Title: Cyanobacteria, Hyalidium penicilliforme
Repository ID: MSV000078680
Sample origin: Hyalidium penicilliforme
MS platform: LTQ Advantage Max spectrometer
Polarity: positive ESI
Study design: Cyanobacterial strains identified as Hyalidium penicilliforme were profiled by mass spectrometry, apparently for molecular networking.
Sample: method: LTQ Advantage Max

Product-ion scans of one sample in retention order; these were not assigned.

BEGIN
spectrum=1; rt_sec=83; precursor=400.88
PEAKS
244.9541 <34>
274.7856 <6>
334.2953 <6>
334.9592 <12>
364.8491 <100>
382.3957 <8>
END

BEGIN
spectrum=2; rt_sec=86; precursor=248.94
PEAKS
172.7998 <4>
188.9896 <18>
218.9660 <7>
225.2095 <11>
225.8283 <100>
231.0033 <5>
243.0978 <23>
END

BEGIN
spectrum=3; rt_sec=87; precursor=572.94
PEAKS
365.1279 <76>
406.4346 <12>
407.0685 <20>
438.9949 <6>
497.4478 <8>
500.9170 <4>
511.7682 <4>
518.7748 <8>
526.6971 <100>
531.3884 <5>
536.6780 <6>
543.2416 <10>
543.9927 <5>
548.8920 <18>
553.5718 <17>
554.6836 <25>
556.4600 <6>
561.0283 <5>
563.9795 <13>
566.5992 <6>
568.6870 <6>
569.4287 <6>
END

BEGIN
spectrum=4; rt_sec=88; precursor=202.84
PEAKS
113.1077 <4>
129.0382 <6>
141.0163 <27>
142.0286 <100>
142.9886 <19>
143.9433 <15>
146.8582 <14>
157.1460 <21>
160.8349 <25>
171.0025 <6>
172.8320 <5>
174.8939 <71>
176.0974 <5>
184.9720 <26>
END

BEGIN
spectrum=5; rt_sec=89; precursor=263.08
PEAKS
157.0589 <8>
172.8319 <4>
189.0223 <12>
202.8154 <15>
230.9857 <64>
232.9481 <16>
234.8284 <100>
245.0321 <5>
252.3048 <14>
END

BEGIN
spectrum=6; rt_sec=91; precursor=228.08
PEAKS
142.1077 <100>
210.0588 <5>
213.7922 <22>
217.2503 <6>
217.8750 <20>
END

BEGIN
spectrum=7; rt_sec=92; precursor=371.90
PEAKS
347.8186 <11>
348.7426 <100>
353.2722 <18>
354.2725 <10>
366.1120 <10>
370.3931 <44>
END

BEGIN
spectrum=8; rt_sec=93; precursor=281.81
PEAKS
250.1015 <18>
258.7247 <100>
275.2730 <6>
276.2727 <13>
END

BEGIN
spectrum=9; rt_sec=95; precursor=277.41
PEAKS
160.1157 <7>
160.8465 <15>
184.7776 <7>
186.8202 <12>
198.9938 <11>
202.9439 <8>
218.0400 <14>
219.9018 <6>
230.7496 <11>
233.1416 <8>
234.9823 <35>
235.9270 <8>
245.0141 <100>
246.8686 <14>
248.8171 <24>
252.8632 <8>
253.7225 <42>
255.7626 <7>
259.1382 <14>
260.1710 <12>
268.8364 <9>
271.0255 <19>
END

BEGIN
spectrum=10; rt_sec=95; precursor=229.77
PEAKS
116.0599 <16>
134.9925 <22>
136.0608 <8>
142.0213 <25>
143.1125 <64>
144.9935 <12>
153.9416 <21>
187.1504 <8>
188.9296 <11>
198.2233 <8>
201.0669 <15>
202.1923 <10>
206.1648 <12>
206.8468 <24>
209.0403 <11>
211.0308 <20>
211.9917 <22>
214.7755 <29>
215.8368 <92>
219.7989 <21>
224.2269 <56>
224.9030 <100>
END

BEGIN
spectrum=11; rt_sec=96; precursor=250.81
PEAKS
173.8444 <5>
177.9818 <4>
178.8389 <4>
188.9180 <5>
190.0753 <23>
191.0236 <27>
205.0009 <10>
219.9978 <9>
220.9470 <12>
222.8008 <41>
227.1006 <16>
227.7573 <100>
232.0854 <14>
233.1135 <23>
245.0087 <32>
END

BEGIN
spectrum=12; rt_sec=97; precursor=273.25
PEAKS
128.0552 <6>
191.8401 <12>
212.8909 <7>
227.1406 <100>
228.0243 <6>
241.0549 <5>
254.9242 <5>
258.0608 <6>
258.7484 <41>
267.7499 <6>
END

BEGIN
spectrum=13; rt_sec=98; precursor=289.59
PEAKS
186.0347 <12>
209.0197 <6>
212.0250 <6>
213.0073 <4>
221.2267 <6>
230.0450 <84>
230.9763 <10>
257.0978 <5>
270.9915 <9>
274.0406 <100>
275.0165 <12>
END

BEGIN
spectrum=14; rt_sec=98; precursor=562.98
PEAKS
365.2489 <88>
406.8741 <37>
455.0678 <21>
471.2738 <5>
472.3327 <11>
490.7835 <30>
498.4398 <9>
501.9661 <13>
507.6907 <10>
508.6583 <5>
516.9332 <8>
518.3665 <6>
524.5959 <8>
525.4165 <6>
526.7379 <100>
530.2710 <9>
534.6484 <7>
541.4763 <11>
544.7196 <5>
549.7869 <7>
552.2543 <6>
560.9727 <6>
END

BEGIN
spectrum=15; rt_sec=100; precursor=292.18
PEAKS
136.0769 <20>
178.0822 <20>
214.7654 <37>
215.8977 <100>
232.2234 <58>
232.9478 <28>
233.8829 <24>
242.1468 <16>
247.8549 <30>
260.0361 <77>
264.0103 <23>
269.9648 <28>
271.8021 <23>
274.2518 <52>
275.1573 <17>
277.0134 <31>
277.7422 <52>
280.9048 <22>
281.7312 <17>
282.7404 <19>
285.6899 <39>
END

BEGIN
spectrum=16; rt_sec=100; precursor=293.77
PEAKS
199.0589 <27>
214.9721 <11>
217.7879 <13>
218.9099 <8>
232.0196 <14>
233.8465 <20>
249.2786 <9>
250.1250 <8>
258.0573 <9>
261.0693 <31>
262.1116 <23>
263.2935 <11>
265.2076 <9>
269.9182 <35>
270.7488 <100>
272.9001 <9>
274.0073 <9>
275.0133 <49>
275.9724 <35>
283.8019 <12>
284.7207 <11>
288.3253 <9>
END

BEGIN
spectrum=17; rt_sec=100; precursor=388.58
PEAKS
256.0996 <53>
274.1638 <24>
284.9552 <21>
308.9106 <25>
312.2759 <33>
318.6769 <24>
326.1517 <20>
326.9462 <32>
327.8782 <40>
346.8113 <40>
351.9130 <39>
356.0157 <42>
357.3211 <34>
360.0807 <95>
361.0719 <54>
365.6740 <47>
367.0131 <22>
369.9287 <100>
373.8231 <33>
376.7337 <47>
385.0389 <27>
385.8659 <26>
END

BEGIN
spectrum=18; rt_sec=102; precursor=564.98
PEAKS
306.9921 <9>
365.0557 <100>
366.3835 <25>
367.2226 <36>
406.8354 <39>
409.0042 <31>
454.8285 <32>
456.9560 <14>
491.0205 <12>
492.7794 <17>
499.8193 <12>
506.0418 <13>
509.4021 <11>
510.1212 <16>
523.1020 <10>
526.7321 <98>
527.8795 <29>
528.9688 <50>
544.5770 <9>
546.2770 <17>
547.3657 <11>
563.1029 <10>
END

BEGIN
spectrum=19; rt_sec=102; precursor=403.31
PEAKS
244.9636 <28>
247.1057 <13>
274.8624 <8>
306.8121 <12>
336.8891 <7>
364.2082 <9>
364.9143 <100>
366.9323 <57>
379.7341 <9>
384.9889 <4>
END

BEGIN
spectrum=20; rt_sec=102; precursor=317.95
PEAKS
224.0521 <25>
229.9430 <14>
240.2227 <12>
271.7760 <24>
281.0927 <12>
281.8364 <21>
285.0389 <18>
286.1676 <23>
287.9794 <12>
289.0126 <24>
289.6851 <80>
293.2725 <14>
294.0474 <11>
294.7757 <58>
298.2717 <35>
299.1449 <36>
300.1507 <33>
303.2264 <27>
303.9157 <100>
305.1225 <11>
308.2202 <13>
311.3251 <18>
END

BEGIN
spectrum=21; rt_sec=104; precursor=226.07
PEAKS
165.8235 <100>
167.0027 <17>
179.9699 <9>
187.1966 <6>
188.2304 <8>
190.0398 <11>
193.9741 <34>
197.9579 <9>
203.0229 <5>
207.8706 <17>
209.0234 <9>
214.1516 <5>
215.9054 <6>
END

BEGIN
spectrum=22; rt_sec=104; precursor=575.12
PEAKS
367.0928 <100>
498.1660 <46>
499.3021 <36>
500.6912 <19>
512.2544 <23>
514.5483 <21>
518.4058 <28>
528.1707 <26>
528.8810 <100>
529.8951 <19>
535.6354 <33>
536.8941 <58>
538.6462 <56>
542.7407 <24>
545.1820 <42>
546.9575 <28>
552.0939 <45>
554.1245 <30>
555.5400 <31>
556.7441 <61>
559.0810 <34>
560.6335 <39>
END

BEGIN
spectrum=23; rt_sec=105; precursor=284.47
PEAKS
152.0816 <17>
191.1567 <12>
208.0278 <23>
209.0123 <13>
223.1224 <10>
225.1371 <23>
226.2753 <11>
232.7886 <16>
241.3047 <23>
247.9821 <13>
252.0601 <26>
256.8067 <27>
261.7640 <87>
262.9536 <12>
266.0873 <52>
267.0064 <17>
269.0483 <16>
269.8084 <83>
271.8405 <12>
273.0493 <13>
274.7777 <20>
278.3266 <100>
END

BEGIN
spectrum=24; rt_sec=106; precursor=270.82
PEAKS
177.0241 <15>
192.9030 <27>
194.1082 <14>
194.8522 <14>
209.9685 <23>
213.1504 <24>
215.1757 <16>
225.2071 <12>
226.9138 <16>
229.2867 <18>
230.8452 <15>
233.0862 <10>
238.1137 <29>
239.2000 <23>
242.1268 <19>
243.0039 <28>
247.7864 <100>
252.0803 <52>
253.1771 <50>
256.0887 <44>
256.8387 <97>
259.8763 <17>
END

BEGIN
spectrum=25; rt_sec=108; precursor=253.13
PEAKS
174.8352 <5>
221.0950 <5>
224.9048 <5>
234.8607 <100>
238.1175 <5>
238.7530 <17>
END

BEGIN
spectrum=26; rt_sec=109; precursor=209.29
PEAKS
123.0020 <10>
129.8593 <7>
130.9292 <29>
131.8879 <26>
137.0282 <13>
138.8487 <17>
142.8772 <28>
147.0109 <14>
148.8265 <26>
149.9772 <25>
150.9070 <15>
155.0562 <11>
167.0156 <34>
176.9550 <8>
181.0195 <34>
186.0271 <10>
186.9615 <16>
190.8213 <100>
195.0815 <15>
199.8327 <10>
203.7663 <51>
204.8190 <36>
END

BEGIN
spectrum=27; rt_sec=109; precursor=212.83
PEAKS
108.9379 <8>
144.8689 <5>
152.9506 <5>
157.0002 <12>
158.8233 <17>
166.1016 <9>
170.1742 <15>
170.8629 <43>
172.9179 <6>
174.1064 <8>
174.8223 <59>
180.1574 <10>
182.8796 <13>
184.1150 <9>
189.8040 <7>
194.1076 <7>
195.1478 <24>
197.0530 <8>
198.9518 <54>
202.0984 <22>
202.7658 <100>
207.8036 <14>
END

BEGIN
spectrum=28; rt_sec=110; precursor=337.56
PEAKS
258.9805 <13>
277.2432 <22>
278.3320 <31>
279.3218 <27>
280.9822 <17>
291.0198 <55>
293.8690 <19>
297.1075 <19>
300.8232 <28>
305.0062 <24>
307.2253 <15>
309.1208 <20>
310.3685 <13>
315.8726 <20>
316.8087 <12>
319.2426 <100>
322.8278 <43>
325.0527 <35>
325.8533 <45>
329.9867 <19>
330.8562 <20>
335.9111 <18>
END

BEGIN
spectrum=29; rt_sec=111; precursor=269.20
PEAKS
136.1351 <10>
137.0787 <10>
141.0030 <7>
159.0231 <8>
185.0832 <6>
186.9349 <16>
190.8586 <9>
200.7866 <6>
205.1455 <18>
213.1606 <11>
223.0051 <14>
226.8816 <13>
228.9043 <7>
233.2263 <18>
237.0151 <43>
241.0842 <28>
244.1958 <7>
245.1021 <8>
245.8196 <100>
251.0264 <83>
253.1111 <7>
254.8849 <36>
END

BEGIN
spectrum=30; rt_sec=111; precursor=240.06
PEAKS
110.0788 <19>
154.1655 <8>
159.1871 <8>
162.1390 <23>
170.9909 <12>
179.9040 <21>
182.9516 <9>
184.0684 <9>
187.8942 <8>
194.1925 <15>
197.2200 <9>
198.1443 <8>
201.7929 <8>
203.0942 <15>
204.1976 <24>
208.0075 <74>
211.9265 <24>
216.8581 <100>
222.0594 <92>
227.9984 <10>
233.8288 <23>
236.7855 <17>
END
